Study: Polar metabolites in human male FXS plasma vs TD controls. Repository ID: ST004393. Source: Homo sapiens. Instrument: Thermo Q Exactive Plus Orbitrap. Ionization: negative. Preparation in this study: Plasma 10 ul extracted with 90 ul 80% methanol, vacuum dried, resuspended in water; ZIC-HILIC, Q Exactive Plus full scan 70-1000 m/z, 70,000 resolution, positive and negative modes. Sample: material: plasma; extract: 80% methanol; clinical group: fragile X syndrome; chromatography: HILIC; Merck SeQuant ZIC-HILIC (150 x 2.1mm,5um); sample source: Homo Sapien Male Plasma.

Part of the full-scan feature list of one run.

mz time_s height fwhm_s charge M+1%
106.040 14 1.2e7 32 - -
94.979 17 9.1e6 12 - -
83.024 19 2.6e6 6 - -
109.039 22 2.6e6 6 - -
94.979 25 8.9e6 7 - -
172.957 27 3.2e6 23 - -
131.035 31 1.1e6 16 - -
134.046 33 6.0e6 6 - -
172.957 33 3.3e6 6 - -
94.979 37 9.2e6 12 - -
134.046 37 5.8e6 41 - -
172.957 37 3.3e6 7 - -
128.034 37 9.3e5 36 - -
89.023 38 1.4e6 139 - -
83.024 40 3.6e6 22 - -
172.957 46 3.2e6 6 - -
106.040 48 8.8e6 6 - -
131.035 48 9.4e5 7 1 6
94.979 50 9.4e6 19 - -
109.039 54 2.2e6 43 - -
91.029 54 1.3e6 35 1 6
121.051 54 1.3e6 58 1 6
131.035 54 9.9e5 6 - -
128.034 56 9.6e5 23 - -
94.979 57 8.7e6 6 - -
172.957 69 3.6e6 27 - -
154.946 69 1.8e6 36 - -
94.979 70 8.7e6 6 - -
106.040 72 1.3e7 22 - -
120.056 72 1.4e6 56 1 8
131.035 72 1.3e6 6 - -
131.035 76 9.7e5 10 - -
94.979 77 9.2e6 12 - -
172.957 83 4.1e6 14 - -
131.035 85 9.5e5 6 - -
128.034 92 9.2e5 13 - -
94.979 93 9.2e6 10 - -
106.040 96 1.1e7 12 - -
132.056 96 2.8e6 32 - -
121.051 96 1.2e6 27 1 4
131.035 96 1.2e6 10 1 6
105.045 96 9.5e5 55 - -
172.957 99 4.1e6 12 - -
154.946 99 1.9e6 29 - -
94.979 102 8.6e6 58 - -
131.035 105 9.5e5 7 - -
106.040 106 1.2e7 13 - -
465.305 106 1.4e6 6 1 30
557.458 108 4.2e6 12 1 41
278.226 109 5.1e6 7 2 42
293.179 109 2.7e6 8 1 15
885.551 109 9.4e5 9 1 60
311.169 109 1.3e7 8 1 19
325.184 109 1.3e7 9 1 21
473.283 109 1.2e7 9 1 30
265.148 109 1.0e7 7 1 13
339.200 109 6.0e6 9 1 21
287.231 109 3.6e6 9 2 41
286.223 109 2.8e6 9 2 47
288.239 109 2.6e6 9 2 43
559.474 109 1.6e6 11 1 37
555.443 109 1.0e6 11 1 46
295.729 109 9.7e5 10 - -
297.244 111 1.4e7 10 2 37
573.453 111 2.6e6 12 1 44
577.484 111 2.4e6 12 - -
250.194 111 9.9e5 9 2 39
296.236 111 7.6e6 10 2 41
595.495 112 1.3e7 11 1 37
297.153 112 5.2e6 9 1 17
109.039 112 3.1e6 46 - -
269.212 112 2.9e6 11 2 34
259.199 112 1.6e6 10 2 41
260.207 112 1.5e6 8 2 33
549.453 112 1.2e6 11 1 37
274.223 112 1.1e6 9 - -
224.178 112 1.0e6 10 2 33
281.249 112 9.4e7 10 1 19
283.264 112 4.3e7 10 1 19
593.479 112 8.4e6 11 1 40
575.469 112 3.4e6 13 1 39
591.463 112 2.7e6 11 1 38
295.228 112 2.6e6 10 - -
303.233 112 2.1e6 9 1 26
519.406 112 1.9e6 11 1 42
269.249 112 1.9e6 10 1 25
521.422 112 1.6e6 11 1 40
495.406 112 1.4e6 11 1 36
449.364 112 1.4e6 14 1 36
473.364 112 1.2e6 11 1 39
578.488 112 1.2e6 9 - -
244.908 112 1.1e6 6 - -
246.191 112 1.1e6 10 2 41
501.396 112 1.1e6 8 - -
246.905 112 1.1e6 5 - -
567.464 112 1.1e6 11 1 58
236.178 112 1.1e6 8 2 41
255.233 113 8.1e7 10 1 17
279.233 113 5.9e7 10 1 20
367.158 113 1.7e7 8 1 20
253.217 113 9.4e6 10 1 17
369.174 113 9.4e6 8 1 24
277.217 113 6.4e6 10 1 9
222.162 113 4.3e6 10 2 30
445.333 113 3.9e6 11 1 34
268.205 113 2.6e6 10 2 35
842.557 113 2.3e6 14 - -
517.390 113 1.7e6 11 1 33
231.168 113 1.5e6 10 - -
258.191 113 1.5e6 10 2 32
491.375 113 1.5e6 10 - -
397.205 113 1.4e6 8 1 27
360.077 113 1.4e6 10 1 22
267.233 113 1.2e6 10 - -
245.183 113 1.2e6 10 2 28
539.432 114 3.6e6 11 1 36
537.417 114 3.5e6 10 1 33
465.359 114 2.7e6 12 1 37
447.349 114 2.6e6 11 1 26
241.217 114 2.5e6 10 1 23
233.183 114 1.9e6 11 2 33
493.390 114 1.8e6 11 1 33
223.170 114 1.5e6 11 - -
425.364 114 9.5e5 12 1 35
248.080 115 3.4e6 11 - -
232.175 115 1.5e6 12 2 33
229.054 115 1.4e6 7 1 12
489.359 115 1.1e6 11 - -
467.374 115 3.1e6 11 1 34
291.125 115 2.9e6 10 1 13
227.201 116 7.7e6 10 1 16
846.588 116 9.4e5 18 1 55
463.343 117 2.1e6 12 - -
225.186 117 1.5e6 10 1 12
818.557 118 3.7e6 16 1 47
236.096 118 2.3e6 7 1 10
374.245 118 1.6e6 9 1 25
843.560 118 1.1e6 16 1 86
291.626 118 1.1e6 11 - -
483.370 118 9.9e5 11 1 26
248.582 118 9.1e5 10 - -
199.170 119 3.1e6 10 1 16
238.077 119 1.9e6 10 2 25
383.153 119 1.1e6 7 1 19
254.623 119 1.0e6 9 2 35
481.354 119 9.5e5 14 1 26
391.286 119 1.1e6 12 1 30
413.201 119 1.1e6 7 1 21
213.022 120 2.5e6 9 - -
365.270 120 1.0e6 10 - -
134.046 122 5.2e6 44 - -
171.138 122 1.3e6 9 - -
255.631 122 9.5e5 10 2 38
131.035 123 1.1e6 9 - -
106.040 125 1.1e7 13 - -
83.024 125 3.5e6 11 - -
157.122 126 1.6e6 11 1 11
449.255 126 9.1e5 9 1 27
500.279 128 2.6e6 10 1 33
437.268 128 2.7e6 10 1 25
478.295 128 1.1e6 9 1 24
584.358 129 6.8e6 11 1 30
476.279 129 3.6e6 9 1 26
604.326 129 3.1e6 11 1 33
165.091 129 1.2e6 10 1 11
143.107 130 2.1e6 10 1 9
459.252 130 1.0e6 10 1 46
457.237 130 9.3e5 12 1 24
580.326 131 1.1e7 11 1 31
582.342 131 5.4e6 11 1 29
224.061 131 5.3e6 12 2 25
433.236 131 4.7e6 11 1 22
435.252 131 3.7e6 12 1 24
480.310 132 9.5e5 14 - -
187.006 133 1.1e8 10 1 8
556.326 133 2.3e7 11 1 29
409.236 133 1.0e7 11 1 21
494.326 133 1.4e6 10 1 29
107.049 135 2.4e6 10 1 8
153.018 136 1.7e6 9 1 9
246.075 136 1.2e6 7 2 25
291.125 138 1.3e6 10 2 32
448.307 138 6.4e6 9 1 28
263.628 143 1.1e6 7 2 33
285.126 143 1.0e6 5 1 16
129.055 145 1.5e7 9 1 6
132.056 145 2.9e6 14 - -
203.001 145 2.3e6 11 1 8
213.963 145 2.2e6 13 1 7
188.002 145 2.2e6 17 - -
253.108 145 1.7e6 5 2 32
507.224 145 1.6e6 5 1 29
131.035 145 1.3e6 9 - -
115.075 145 1.3e6 10 - -
267.124 145 2.7e6 4 1 13
464.302 145 1.1e6 6 1 28
248.973 148 1.4e6 24 - -
116.906 149 1.4e7 11 1 1
134.046 149 5.4e6 6 - -
120.900 149 4.8e6 11 - -
172.991 150 1.6e7 10 1 6
162.893 150 3.7e6 11 1 2
160.896 150 3.6e6 11 - -
180.033 153 1.2e6 17 - -
82.028 158 2.7e6 14 1 5
161.986 159 3.6e7 11 1 4
91.021 163 3.2e6 16 - -
132.056 165 2.5e6 24 - -
115.039 165 1.2e6 7 - -
131.035 165 1.0e6 14 - -
172.957 166 3.0e6 20 - -
179.057 166 1.8e6 7 1 8
188.986 170 4.0e6 10 1 6
188.002 176 9.2e5 13 - -
89.023 179 1.3e6 26 - -
178.050 181 1.1e7 26 1 9
263.104 182 1.3e6 36 1 16
131.035 185 1.4e6 14 - -
105.045 185 9.7e5 70 1 7
135.011 186 2.8e6 16 1 7
94.979 189 9.4e6 12 - -
126.935 192 4.9e6 13 1 2
82.945 192 2.0e6 13 - -
84.942 192 1.4e6 13 - -
172.957 193 3.3e6 27 - -
117.055 195 1.1e6 23 1 4
94.979 196 9.0e6 14 - -
109.040 196 3.0e6 53 - -
91.029 196 1.8e6 88 - -
89.023 196 1.4e6 37 - -
131.035 196 1.2e6 6 1 8
92.024 196 1.1e6 17 - -
128.034 196 9.5e5 130 - -
82.040 196 9.2e5 7 - -
182.012 198 2.0e6 14 1 6
172.957 202 4.1e6 13 - -
131.035 202 1.3e6 6 - -
187.006 205 2.3e6 6 - -
137.035 209 1.0e6 7 - -
172.957 212 4.3e6 14 - -
131.035 215 1.3e6 14 - -
106.040 217 1.2e7 6 - -
134.046 217 4.8e6 17 - -
137.035 217 2.4e6 14 1 7
93.045 217 9.1e5 16 1 6
133.991 219 1.0e6 14 - -
109.039 225 2.4e6 16 - -
212.002 229 2.5e7 13 1 8
94.979 229 9.5e6 9 - -
106.040 234 1.5e7 14 - -
131.035 234 2.1e6 7 1 6
130.040 234 1.7e6 6 1 8
121.051 234 1.7e6 20 - -
120.056 234 1.5e6 16 - -
133.051 234 1.4e6 42 - -
204.066 234 1.3e6 16 1 10
90.008 234 1.1e6 55 - -
195.052 237 9.2e5 23 1 7
94.979 238 9.7e6 7 - -
83.024 241 3.5e6 37 - -
154.946 242 2.1e6 73 - -
172.957 244 5.0e6 22 - -
134.046 247 4.9e6 23 - -
109.039 247 3.2e6 22 - -
92.024 247 1.5e6 32 - -
94.979 248 1.0e7 6 - -
103.039 248 2.9e6 10 - -
106.040 251 1.4e7 13 - -
91.029 251 1.9e6 22 1 6
120.056 251 1.4e6 26 1 6
105.045 251 1.3e6 33 1 6
148.051 251 1.2e6 79 - -
131.035 252 1.6e6 19 1 8
87.007 254 3.1e6 19 1 4
220.101 255 1.8e7 20 1 10
94.979 258 1.0e7 7 - -
110.974 258 1.8e6 14 - -
109.039 260 2.4e6 7 - -
131.035 260 1.5e6 14 - -
222.991 265 2.8e6 10 1 8
109.039 267 2.2e6 11 - -
120.056 267 9.2e5 10 1 7
94.979 268 1.2e7 14 - -
134.046 268 4.8e6 6 - -
82.953 271 5.7e6 6 - -
128.034 273 9.4e5 46 - -
84.950 274 2.3e6 13 - -
83.024 277 2.1e6 4 - -
109.039 277 1.9e6 4 - -
131.035 277 1.0e6 6 - -
128.034 277 9.9e5 4 - -
89.023 278 1.4e6 40 - -
112.050 280 1.2e7 14 1 5
181.050 281 2.3e6 14 1 8
128.034 281 1.0e6 31 - -
94.979 287 1.2e7 6 - -
111.019 288 1.4e6 21 - -
243.062 288 1.3e6 14 1 10
164.071 290 9.9e6 14 1 9
106.040 291 1.4e7 20 1 5
83.024 291 2.9e6 29 1 3
109.039 291 2.7e6 23 1 7
91.029 291 1.8e6 27 1 6
148.051 291 1.3e6 21 - -
134.035 291 1.3e6 34 - -
150.066 291 9.3e5 30 - -
134.046 293 5.2e6 23 - -
132.056 293 3.7e6 30 - -
131.035 293 2.0e6 21 1 6
121.051 293 1.6e6 30 - -
118.040 293 1.5e6 21 - -
157.051 293 1.4e6 29 1 11
120.056 293 1.4e6 30 - -
105.045 293 1.1e6 23 - -
94.979 294 1.4e7 11 - -
103.039 294 1.7e6 19 1 5
89.023 298 4.9e6 7 - -
134.046 303 5.2e6 14 - -
172.957 305 8.5e6 27 - -
154.946 305 3.7e6 26 - -
109.039 305 2.2e6 7 - -
89.023 307 7.5e7 11 1 0
94.979 307 1.6e7 9 - -
135.030 307 1.6e6 14 - -
232.924 308 2.1e6 22 - -
292.892 308 9.6e5 18 - -
90.026 310 2.5e6 14 - -
187.041 310 1.2e6 11 1 8
109.039 315 2.0e6 10 - -
131.035 315 1.2e6 7 - -
89.023 320 3.8e7 7 - -
94.979 320 1.4e7 13 - -
130.086 320 9.4e6 33 1 7
146.965 320 2.4e6 14 - -
181.036 323 1.1e6 17 - -
134.046 325 5.0e6 9 - -
109.039 325 2.8e6 7 - -
131.035 325 1.7e6 9 - -
120.056 325 1.1e6 13 1 6
105.045 325 1.1e6 13 - -
94.979 333 1.6e7 10 - -
107.035 335 9.7e6 46 - -
145.051 335 3.8e6 13 1 7
131.035 335 2.4e6 6 - -
91.029 335 2.1e6 11 - -
118.040 335 1.8e6 27 1 6
171.067 335 1.6e6 33 1 11
122.035 335 1.4e6 11 - -
120.056 335 1.4e6 26 - -
133.051 335 1.3e6 13 - -
105.045 335 1.2e6 24 - -
159.067 335 1.2e6 13 - -
186.078 335 1.1e6 13 - -
93.008 335 1.0e6 26 - -
128.034 337 3.0e7 16 1 6
302.001 338 2.8e6 14 - -
197.067 338 1.2e6 16 1 8
131.035 341 1.9e6 6 - -
148.043 345 1.7e6 13 - -
94.979 347 1.9e7 10 - -
106.040 350 1.3e7 11 1 6
203.082 350 7.1e6 16 1 11
109.039 350 2.9e6 19 - -
131.035 350 1.7e6 10 1 8
91.029 350 1.6e6 13 1 5
82.028 350 1.5e6 19 - -
134.035 350 1.3e6 13 - -
148.051 350 1.2e6 14 - -
134.046 351 5.7e6 26 - -
94.979 355 2.0e7 16 - -
146.045 355 2.1e6 14 1 6
124.990 357 6.8e6 13 - -
137.035 358 1.0e6 19 1 7
172.957 360 1.2e7 31 - -
76.969 360 5.6e6 127 - -
189.040 360 1.3e6 16 1 10
132.056 361 2.9e6 6 - -
91.029 361 1.6e6 6 - -
131.035 361 1.6e6 4 - -
94.979 368 2.1e7 10 - -
76.969 368 5.7e6 10 - -
134.046 368 5.6e6 23 - -
132.056 368 2.4e6 6 - -
101.023 368 1.8e6 21 - -
155.045 368 9.5e5 17 1 8
163.060 370 3.6e7 14 1 7
223.028 370 2.7e6 16 - -
327.130 370 2.1e6 10 1 14
311.169 370 9.3e5 89 1 20
113.023 371 1.3e6 27 - -
243.062 374 5.0e6 14 1 10
132.056 375 5.4e6 7 1 7
145.051 375 5.1e6 6 1 6
109.039 375 4.9e6 4 1 5
83.024 375 4.1e6 6 - -
131.035 375 2.9e6 6 1 5
91.029 375 2.7e6 6 1 7
121.051 375 2.3e6 7 - -
118.040 375 2.3e6 6 - -
157.051 375 2.2e6 6 - -
